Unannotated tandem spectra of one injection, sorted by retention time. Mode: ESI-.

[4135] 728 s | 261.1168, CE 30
strong (>30%): 96.959
medium (5-30%): 261.117

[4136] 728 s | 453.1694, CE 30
strong (>30%): 255.233
medium (5-30%): 256.236 196.037 61.987
weak (<5%): 222.809 214.048 128.983 114.058

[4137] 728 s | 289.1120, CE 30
strong (>30%): 289.112 96.959 65.997
medium (5-30%): 154.946
weak (<5%): 219.260 200.055 168.987 156.943 155.946 111.019 81.056 61.058 59.040

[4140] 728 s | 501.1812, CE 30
strong (>30%): 61.987
medium (5-30%): 298.109
weak (<5%): 212.202 204.859 199.076 152.139 144.871

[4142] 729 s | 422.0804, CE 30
strong (>30%): 61.987

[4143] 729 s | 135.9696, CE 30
strong (>30%): 135.970 109.003 93.033
medium (5-30%): 99.924 93.044 92.049 92.024 80.963 65.997
weak (<5%): 108.044 105.959 102.031 100.924 88.053 65.013

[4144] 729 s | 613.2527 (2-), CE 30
strong (>30%): 1181.513 961.450 781.382 581.745 581.244 471.215 113.023
medium (5-30%): 1182.495 963.455 962.448 944.430 943.430 799.390 782.388 750.482 749.187 582.246 493.712 480.721 480.314 480.216 471.718 231.138 116.927 101.023 92.675 92.670 85.028

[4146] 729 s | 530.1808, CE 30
strong (>30%): 61.987
weak (<5%): 255.233

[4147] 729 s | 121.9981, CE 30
strong (>30%): 94.028
medium (5-30%): 121.998 95.012 65.997 61.987
weak (<5%): 112.988 95.023 94.979 93.057 78.952 66.033

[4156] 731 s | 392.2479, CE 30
strong (>30%): 392.248
weak (<5%): 347.010 130.086 124.005 106.980 79.956 61.987

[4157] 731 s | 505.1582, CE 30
strong (>30%): 402.233 116.927 115.919
medium (5-30%): 334.977 164.894 143.019 117.927 114.018 61.986 56.944

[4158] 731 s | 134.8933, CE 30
strong (>30%): 134.893
medium (5-30%): 92.024
weak (<5%): 99.924

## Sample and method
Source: Mus musculus
Instrument: Thermo Q Exactive Orbitrap
Sample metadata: treatment: unilateral ischemia-reperfusion (UIR); time: day 21 after surgery; material: kidney; strain: C57BL/6; method: negative mode; surgery: UIR
Project: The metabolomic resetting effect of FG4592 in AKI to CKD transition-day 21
